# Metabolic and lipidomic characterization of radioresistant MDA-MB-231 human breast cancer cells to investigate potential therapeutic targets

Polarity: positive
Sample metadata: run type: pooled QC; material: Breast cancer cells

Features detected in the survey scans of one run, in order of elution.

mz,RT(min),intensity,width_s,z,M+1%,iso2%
791.0,0.97,2.0e4,4,-,-,-
823.3,0.97,1.7e4,5,-,-,-
791.7,0.97,1.7e4,4,1,74,-
825.6,0.97,1.4e4,3,-,-,-
764.2,0.97,1.3e4,5,-,-,-
897.9,0.97,1.2e4,4,-,-,-
578.6,0.97,2.4e4,3,-,-,-
615.1,0.97,2.3e4,2,1,64,-
614.8,0.97,2.2e4,4,-,-,-
821.0,0.97,2.2e4,4,1,47,-
592.5,0.97,2.2e4,3,-,-,-
630.8,0.97,2.2e4,1,1,41,-
610.4,0.97,2.2e4,2,-,-,-
578.3,0.97,2.2e4,3,-,-,-
612.9,0.97,2.0e4,1,-,-,-
598.2,0.97,2.0e4,1,-,-,-
609.9,0.97,2.0e4,5,-,-,-
797.5,0.97,2.0e4,5,-,-,-
822.4,0.97,1.9e4,2,-,-,-
808.5,0.97,1.9e4,5,-,-,-
592.8,0.97,1.9e4,3,-,-,-
616.7,0.97,1.9e4,1,1,47,-
609.6,0.97,1.9e4,4,-,-,-
632.9,0.97,1.9e4,2,-,-,-
612.6,0.97,1.9e4,1,-,-,-
614.5,0.97,1.8e4,1,-,-,-
823.0,0.97,1.8e4,6,1,71,-
617.0,0.97,1.8e4,2,1,58,-
629.1,0.97,1.7e4,1,-,-,-
626.7,0.97,1.7e4,3,1,63,-
676.9,0.97,1.6e4,1,-,-,-
644.9,0.97,1.6e4,2,-,-,-
625.1,0.97,1.6e4,4,-,-,-
600.6,0.97,1.6e4,3,-,-,-
799.4,0.97,1.6e4,4,-,-,-
608.0,0.97,1.6e4,2,-,-,-
624.6,0.97,1.6e4,1,-,-,-
613.3,0.97,1.6e4,4,-,-,-
630.4,0.97,1.6e4,1,-,-,-
638.7,0.97,1.5e4,4,1,52,-
826.3,0.97,1.5e4,2,1,71,-
598.5,0.97,1.5e4,3,-,-,-
833.9,0.97,1.5e4,3,-,-,-
825.9,0.97,1.4e4,4,1,82,-
623.9,0.97,1.4e4,2,-,-,-
598.8,0.97,1.4e4,2,-,-,-
792.4,0.97,1.4e4,3,-,-,-
835.1,0.97,1.4e4,6,1,83,-
576.6,0.97,1.4e4,1,-,-,-
600.1,0.97,1.3e4,3,-,-,-
614.0,0.97,1.3e4,4,-,-,-
599.2,0.97,1.3e4,4,-,-,-
1054.3,0.97,1.3e4,4,-,-,-
685.9,0.97,1.3e4,5,1,71,-
565.0,0.97,1.2e4,3,-,-,-
590.5,0.97,1.2e4,4,-,-,-
648.9,0.97,1.2e4,1,-,-,-
596.7,0.97,1.2e4,4,-,-,-
508.4,0.97,1.2e4,6,-,-,-
598.0,0.97,1.2e4,1,-,-,-
798.2,0.97,1.2e4,3,-,-,-
663.4,0.97,1.2e4,3,-,-,-
591.1,0.97,1.2e4,1,-,-,-
605.3,0.97,1.2e4,1,-,-,-
597.6,0.97,1.2e4,2,-,-,-
627.2,0.97,1.1e4,4,-,-,-
634.3,0.97,1.1e4,1,-,-,-
671.7,0.97,1.1e4,4,-,-,-
762.5,0.97,2.0e4,5,1,71,-
816.8,0.97,2.0e4,2,-,-,-
609.4,0.97,1.8e4,4,-,-,-
594.4,0.97,1.8e4,4,-,-,-
608.7,0.97,1.6e4,2,-,-,-
593.0,0.97,1.5e4,4,-,-,-
684.1,0.97,1.5e4,5,-,-,-
641.4,0.97,1.4e4,3,-,-,-
623.5,0.97,1.3e4,2,-,-,-
754.5,0.97,1.3e4,5,-,-,-
703.6,0.97,1.3e4,3,-,-,-
813.0,0.97,1.3e4,5,1,62,-
686.2,0.97,1.3e4,3,-,-,-
641.0,0.97,1.2e4,2,-,-,-
576.0,0.97,1.2e4,6,-,-,-
809.9,0.97,1.2e4,2,-,-,-
564.1,0.97,1.1e4,5,-,-,-
758.9,0.98,2.2e4,2,-,-,-
822.8,0.98,1.7e4,3,1,78,-
896.0,0.98,1.7e4,1,-,-,-
825.3,0.98,1.5e4,5,-,-,-
834.1,0.98,1.5e4,2,-,-,-
585.6,0.98,1.4e4,3,1,54,-
732.0,0.98,1.4e4,2,-,-,-
797.3,0.98,1.2e4,1,-,-,-
685.1,0.98,1.2e4,2,-,-,-
793.4,0.98,1.1e4,4,-,-,-
808.3,0.98,2.0e4,2,-,-,-
895.5,0.98,2.0e4,2,1,69,-
734.4,0.98,1.9e4,4,-,-,-
734.7,0.98,1.8e4,2,-,-,-
808.9,0.98,1.8e4,3,-,-,-
824.3,0.98,1.7e4,4,-,-,-
816.4,0.98,1.7e4,3,-,-,-
1035.6,0.98,1.4e4,4,-,-,-
617.2,0.98,1.4e4,3,-,-,-
522.2,0.98,1.4e4,3,-,-,-
795.6,0.98,1.4e4,5,-,-,-
631.0,0.98,1.3e4,5,-,-,-
640.8,0.98,1.2e4,5,-,-,-
625.4,0.98,1.2e4,5,-,-,-
840.5,0.98,1.2e4,2,1,84,-
625.8,0.98,1.2e4,3,-,-,-
785.8,0.98,2.3e4,2,-,-,-
578.9,0.98,2.3e4,2,-,-,-
817.1,0.98,2.2e4,2,-,-,-
818.2,0.98,2.2e4,3,-,-,-
532.3,0.98,2.1e4,2,-,-,-
734.5,0.98,2.1e4,3,1,66,-
985.3,0.98,2.1e4,2,-,-,-
721.4,0.98,2.0e4,1,-,-,-
782.5,0.98,2.0e4,1,1,72,-
746.5,0.98,2.0e4,5,1,53,-
784.5,0.98,1.9e4,2,-,-,-
1035.2,0.98,1.8e4,1,1,88,-
774.9,0.98,1.8e4,3,1,58,-
895.8,0.98,1.8e4,5,1,78,-
833.6,0.98,1.8e4,5,-,-,-
775.3,0.98,1.7e4,2,1,63,-
825.0,0.98,1.7e4,5,-,-,-
795.9,0.98,1.6e4,2,-,-,-
584.9,0.98,1.6e4,2,-,-,-
810.4,0.98,1.6e4,3,1,82,-
706.5,0.98,1.6e4,2,1,54,-
796.4,0.98,1.5e4,3,-,-,-
834.5,0.98,1.5e4,3,1,77,-
576.4,0.98,1.5e4,5,-,-,-
832.6,0.98,1.5e4,3,-,-,-
1035.8,0.98,1.5e4,1,-,-,-
1037.7,0.98,1.5e4,3,1,74,-
832.9,0.98,1.5e4,6,-,-,-
1042.2,0.98,1.5e4,5,-,-,-
1169.4,0.98,1.4e4,2,-,-,-
1041.5,0.98,1.4e4,5,-,-,-
730.5,0.98,1.3e4,3,-,-,-
718.5,0.98,1.3e4,3,-,-,-
624.2,0.98,1.2e4,1,-,-,-
944.2,0.98,1.2e4,3,-,-,-
813.6,0.98,1.2e4,3,-,-,-
626.4,0.98,1.2e4,1,-,-,-
705.4,0.98,1.2e4,6,-,-,-
768.3,0.98,1.2e4,5,-,-,-
1044.0,0.98,1.2e4,2,-,-,-
842.0,0.98,1.2e4,2,1,71,-
750.2,0.98,1.1e4,5,-,-,-
1015.4,0.98,1.1e4,3,-,-,-
772.6,0.98,1.1e4,4,-,-,-
744.4,0.98,1.1e4,4,-,-,-
758.3,0.99,2.3e4,3,1,70,-
585.2,0.99,2.2e4,2,1,53,-
1009.7,0.99,2.2e4,2,-,-,-
785.1,0.99,1.9e4,3,-,-,-
733.4,0.99,1.7e4,3,-,-,-
810.6,0.99,1.6e4,1,1,79,-
805.0,0.99,1.6e4,2,-,-,-
783.9,0.99,1.6e4,4,-,-,-
792.1,0.99,1.6e4,3,-,-,-
798.5,0.99,1.5e4,2,-,-,-
814.6,0.99,1.5e4,2,1,83,-
1032.4,0.99,1.5e4,1,1,73,-
985.0,0.99,1.5e4,1,-,-,-
1042.0,0.99,1.4e4,3,-,-,-
774.2,0.99,1.3e4,2,-,-,-
774.5,0.99,1.3e4,3,1,71,-
833.1,0.99,1.3e4,8,-,-,-
1038.1,0.99,1.3e4,3,-,-,-
704.7,0.99,1.3e4,3,1,62,-
1008.6,0.99,1.3e4,3,-,-,-
719.6,0.99,1.2e4,2,-,-,-
832.1,0.99,1.2e4,6,-,-,-
747.3,0.99,1.2e4,3,-,-,-
1009.0,0.99,2.4e4,2,-,-,-
1036.0,0.99,2.2e4,2,-,-,-
1035.3,0.99,2.2e4,3,1,60,-
789.3,0.99,2.0e4,3,-,-,-
799.8,0.99,1.8e4,3,-,-,-
720.2,0.99,1.8e4,1,-,-,-
522.6,0.99,1.6e4,2,-,-,-
799.2,0.99,1.6e4,5,-,-,-
594.5,0.99,1.4e4,1,-,-,-
832.3,0.99,1.4e4,6,-,-,-
1034.7,0.99,1.3e4,2,-,-,-
824.3,0.99,1.3e4,2,-,-,-
1034.4,0.99,1.3e4,2,-,-,-
1019.3,0.99,1.3e4,2,-,-,-
748.6,0.99,1.3e4,3,1,74,-
480.5,0.99,1.2e4,1,-,-,-
768.6,0.99,1.1e4,3,-,-,-
809.6,0.99,1.3e4,6,-,-,-
782.6,1.00,2.0e4,3,1,62,-
532.1,1.00,1.9e4,3,-,-,-
612.1,1.00,1.5e4,3,-,-,-
